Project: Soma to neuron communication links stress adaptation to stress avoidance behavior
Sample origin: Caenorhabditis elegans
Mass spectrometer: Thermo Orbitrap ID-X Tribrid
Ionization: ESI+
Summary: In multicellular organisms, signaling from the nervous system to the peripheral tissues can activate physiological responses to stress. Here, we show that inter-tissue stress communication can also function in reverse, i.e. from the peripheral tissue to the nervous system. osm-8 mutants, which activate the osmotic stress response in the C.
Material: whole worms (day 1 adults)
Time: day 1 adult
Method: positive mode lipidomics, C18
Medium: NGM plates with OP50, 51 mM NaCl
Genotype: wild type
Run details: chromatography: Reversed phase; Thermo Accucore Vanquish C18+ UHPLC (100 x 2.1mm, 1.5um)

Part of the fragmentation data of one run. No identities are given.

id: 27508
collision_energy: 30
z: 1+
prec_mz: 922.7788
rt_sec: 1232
ms2:
  119.1606: 78
  119.9438: 80
  132.1717: 87
  169.9147: 88
  476.0742: 97
  626.5190: 100

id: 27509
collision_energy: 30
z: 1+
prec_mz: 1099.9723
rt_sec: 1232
ms2:
  177.0690: 25
  214.9573: 27
  310.3117: 48
  338.6982: 29
  591.5739: 100
  931.8396: 32

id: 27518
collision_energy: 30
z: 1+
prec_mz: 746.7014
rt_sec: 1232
ms2:
  88.1123: 73
  89.0593: 100
  92.8786: 48
  133.0858: 98
  159.2060: 63
  191.8031: 56

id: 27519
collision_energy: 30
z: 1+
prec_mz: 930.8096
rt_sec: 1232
ms2:
  102.1274: 100
  103.1314: 21
  201.1623: 6
  339.2900: 5
  591.5372: 11
  617.5399: 6

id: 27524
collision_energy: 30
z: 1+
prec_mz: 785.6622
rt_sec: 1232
ms2:
  93.9895: 12
  100.8694: 12
  160.0645: 12
  184.0735: 26
  521.4533: 13
  678.5078: 12
  785.6583: 100

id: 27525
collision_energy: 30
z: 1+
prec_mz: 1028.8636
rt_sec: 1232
ms2:
  206.2609: 72
  423.9606: 100
  453.1949: 80
  514.9603: 81
  973.7850: 89

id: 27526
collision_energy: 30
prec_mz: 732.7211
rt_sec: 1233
ms2:
  81.0702: 39
  83.0853: 53
  89.0602: 74
  95.0856: 100
  97.1013: 80
  109.1009: 100
  133.0861: 69
  291.2704: 38

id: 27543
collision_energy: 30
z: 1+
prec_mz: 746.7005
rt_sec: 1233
ms2:
  99.8606: 56
  133.0856: 100
  293.2577: 65
  529.8916: 66

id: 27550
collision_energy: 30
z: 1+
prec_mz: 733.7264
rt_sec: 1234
ms2:
  88.1127: 81
  89.0596: 95
  95.0856: 100
  97.1008: 87
  109.1007: 88
  133.0864: 77
  223.9913: 82
  232.9629: 83
  259.2777: 80
  300.8371: 76
  701.0843: 86

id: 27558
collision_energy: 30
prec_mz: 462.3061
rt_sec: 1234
ms2:
  88.1119: 100
  102.1275: 79
  235.8007: 15
  439.1487: 14

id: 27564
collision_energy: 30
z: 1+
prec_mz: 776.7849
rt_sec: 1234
ms2:
  88.1119: 100
  89.0600: 4
  102.1280: 4
  133.0852: 4
  165.8696: 3
  517.7020: 3

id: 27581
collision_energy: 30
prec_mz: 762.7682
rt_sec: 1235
ms2:
  84.9685: 40
  88.1120: 100
  102.1279: 48
  428.9572: 51

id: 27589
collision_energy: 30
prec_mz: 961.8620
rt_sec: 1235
ms2:
  102.1275: 76
  109.1009: 75
  117.0703: 57
  119.0850: 63
  121.1008: 62
  131.0859: 66
  133.1017: 58
  145.1006: 66
  171.1172: 47
  232.1561: 47
  589.5336: 60
  590.5255: 83
  640.5280: 55
  642.5628: 69
  648.3108: 55
  661.5814: 94
  676.5962: 100
  893.9824: 56

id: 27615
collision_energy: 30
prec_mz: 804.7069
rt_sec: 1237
ms2:
  88.1120: 100
  95.0853: 47
  102.1279: 50
  184.0735: 47
  205.7823: 27
  277.0952: 26
  359.2592: 33
  519.4445: 32
  547.4760: 45
  757.5286: 29

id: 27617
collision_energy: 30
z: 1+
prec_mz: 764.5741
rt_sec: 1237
ms2:
  88.1120: 9
  91.1871: 2
  102.1275: 100
  118.8065: 2

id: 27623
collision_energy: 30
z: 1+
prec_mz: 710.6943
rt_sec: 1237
ms2:
  83.0857: 80
  88.1121: 67
  97.1009: 100
  101.0378: 39
  111.1175: 70
  193.9413: 58
  212.0227: 44

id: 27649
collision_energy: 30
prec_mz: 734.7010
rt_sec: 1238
ms2:
  97.1011: 100
  111.1168: 83
  133.5034: 79
  143.7711: 98
  168.2415: 79
  362.1332: 80

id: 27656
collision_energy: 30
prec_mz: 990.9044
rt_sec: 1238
ms2:
  257.1567: 78
  334.7679: 56
  340.3222: 83
  341.2273: 56
  368.3547: 100
  369.3615: 65
  763.2726: 63

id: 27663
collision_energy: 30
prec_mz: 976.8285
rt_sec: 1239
ms2:
  143.1096: 92
  144.4196: 98
  157.4946: 85
  251.8627: 90
  389.8824: 100

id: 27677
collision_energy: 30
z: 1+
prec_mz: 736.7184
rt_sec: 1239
ms2:
  87.0442: 98
  88.1120: 100
  186.8649: 76
  228.0078: 71
  301.2763: 72
  568.2310: 88

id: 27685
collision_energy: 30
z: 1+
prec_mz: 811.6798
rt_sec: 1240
ms2:
  116.9408: 82
  127.9139: 84
  135.0051: 68
  184.0715: 99
  245.9456: 73
  413.6859: 100
  700.8732: 87

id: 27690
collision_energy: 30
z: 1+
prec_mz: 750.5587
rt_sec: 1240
ms2:
  88.1119: 100
  89.1153: 13
  146.9382: 6
  371.1988: 7
  484.5503: 8
  536.9429: 7
  552.1921: 7
  641.5972: 7

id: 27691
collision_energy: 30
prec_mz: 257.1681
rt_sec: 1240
ms2:
  58.0469: 14
  91.8673: 12
  257.1674: 100

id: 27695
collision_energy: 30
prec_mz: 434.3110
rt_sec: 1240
ms2:
  82.8656: 19
  88.1117: 100
  310.1040: 17
  338.3884: 20

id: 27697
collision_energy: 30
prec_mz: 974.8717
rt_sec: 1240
ms2:
  102.1274: 88
  105.0700: 63
  119.0851: 82
  121.1008: 100
  265.2502: 45
  536.9322: 46
  564.2433: 45
  603.5331: 78
  612.9437: 50
  651.5304: 76
  675.5988: 64

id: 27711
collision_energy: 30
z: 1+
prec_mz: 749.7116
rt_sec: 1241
ms2:
  88.1119: 100
  89.1157: 3
  102.1277: 3
  551.9204: 3

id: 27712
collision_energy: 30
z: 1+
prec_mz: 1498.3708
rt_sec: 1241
ms2:
  221.0846: 75
  225.0403: 61
  239.0950: 78
  260.2815: 49
  299.0623: 100
  341.0156: 70
  355.0721: 91
  359.0308: 95
  415.0441: 63
  429.0816: 59
  758.1621: 60

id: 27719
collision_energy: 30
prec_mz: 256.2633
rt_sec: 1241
ms2:
  65.5971: 15
  98.2299: 20
  196.1413: 16
  256.2634: 100

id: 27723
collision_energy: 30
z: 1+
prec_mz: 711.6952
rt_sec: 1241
ms2:
  100.9525: 87
  249.0112: 90
  434.8932: 87
  677.2601: 100

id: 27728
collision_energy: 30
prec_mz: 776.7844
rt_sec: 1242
ms2:
  88.1121: 100
  184.0750: 50
  725.2429: 48

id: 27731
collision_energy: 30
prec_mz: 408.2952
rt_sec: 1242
ms2:
  65.7812: 78
  102.1278: 80
  131.3268: 78
  133.0862: 100
  398.1023: 76

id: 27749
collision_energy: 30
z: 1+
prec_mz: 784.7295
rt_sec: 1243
ms2:
  95.0853: 25
  184.0726: 39
  523.4728: 24
  524.4761: 54
  525.4788: 100
  526.4827: 55
  742.4256: 21

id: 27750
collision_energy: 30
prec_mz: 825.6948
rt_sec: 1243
ms2:
  95.0852: 6
  111.1166: 3
  152.1021: 3
  184.0732: 7
  206.9841: 3
  275.8385: 3
  292.9429: 3
  452.1516: 4
  524.4689: 3
  535.4708: 5
  538.4713: 3
  557.4561: 4
  561.4721: 3
  583.4666: 6
  652.3002: 3
  825.6932: 100

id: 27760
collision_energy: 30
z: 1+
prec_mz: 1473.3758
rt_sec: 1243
ms2:
  227.1571: 100
  426.3850: 98
  517.1981: 89

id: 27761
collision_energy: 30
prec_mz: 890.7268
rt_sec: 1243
ms2:
  102.1276: 100
  139.9400: 10
  589.5229: 59
  603.5331: 18
  624.9764: 11
  890.7271: 93

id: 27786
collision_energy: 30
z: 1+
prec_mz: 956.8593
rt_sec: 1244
ms2:
  102.1274: 100
  103.1311: 18
  120.0795: 7
  913.2604: 8

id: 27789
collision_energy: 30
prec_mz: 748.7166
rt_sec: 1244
ms2:
  83.0852: 47
  88.1120: 45
  97.1012: 100
  111.1164: 98
  125.1323: 58
  485.8594: 44
  628.6202: 44

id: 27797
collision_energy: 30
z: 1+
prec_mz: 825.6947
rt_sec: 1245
ms2:
  109.1019: 28
  184.0733: 38
  250.2542: 100
  454.6826: 27
  825.6898: 37

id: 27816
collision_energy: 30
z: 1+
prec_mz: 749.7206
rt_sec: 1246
ms2:
  88.1118: 100
  97.1016: 9
  98.2230: 9
  125.0387: 8
  150.7800: 10
  177.5565: 8
  222.2848: 9

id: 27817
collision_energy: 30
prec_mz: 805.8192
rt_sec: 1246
ms2:
  102.1274: 100
  103.1312: 10
  184.0738: 22
  337.1553: 11
  521.4577: 19
  535.4724: 9
  542.1362: 8
  547.4719: 10
  549.4854: 11

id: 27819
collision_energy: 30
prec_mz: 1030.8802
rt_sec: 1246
ms2:
  113.6311: 82
  126.5515: 66
  149.5034: 70
  315.8744: 77
  652.6511: 100

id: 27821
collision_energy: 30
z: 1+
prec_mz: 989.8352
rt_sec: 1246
ms2:
  703.4941: 90
  806.8400: 100

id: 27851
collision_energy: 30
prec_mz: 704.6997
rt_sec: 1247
ms2:
  83.0854: 100
  95.0852: 94
  111.1169: 77
  229.0012: 72
  273.7459: 70
  493.9966: 75

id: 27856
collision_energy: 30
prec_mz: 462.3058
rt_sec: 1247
ms2:
  88.1119: 100
  102.1277: 49
  217.8983: 22
  450.6573: 19

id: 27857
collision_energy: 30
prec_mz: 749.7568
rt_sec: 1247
ms2:
  88.1120: 100
  319.8400: 9

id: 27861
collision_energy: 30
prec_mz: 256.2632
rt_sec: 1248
ms2:
  71.5731: 11
  148.5925: 10
  194.0086: 17
  256.2644: 100

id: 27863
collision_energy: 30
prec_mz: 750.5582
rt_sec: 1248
ms2:
  88.1119: 100
  192.1704: 5
  232.1200: 5
  306.8109: 5

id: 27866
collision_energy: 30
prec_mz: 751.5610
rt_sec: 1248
ms2:
  88.1119: 100
  89.1156: 20
  93.1487: 9
  100.7504: 9
  101.6755: 9
  261.8270: 9

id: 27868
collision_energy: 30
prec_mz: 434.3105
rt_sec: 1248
ms2:
  60.9615: 29
  88.1119: 100
  102.1277: 61
  209.7764: 32

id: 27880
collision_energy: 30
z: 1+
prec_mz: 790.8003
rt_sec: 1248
ms2:
  88.1119: 100
  89.0596: 56
  118.9373: 29
  119.8896: 31
  133.0853: 35
  184.0730: 45
  252.7512: 31

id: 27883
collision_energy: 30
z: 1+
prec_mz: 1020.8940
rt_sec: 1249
ms2:
  106.4555: 91
  134.5077: 96
  223.2068: 100
  282.5891: 92
  291.2875: 94
  340.5029: 91
  391.3151: 95
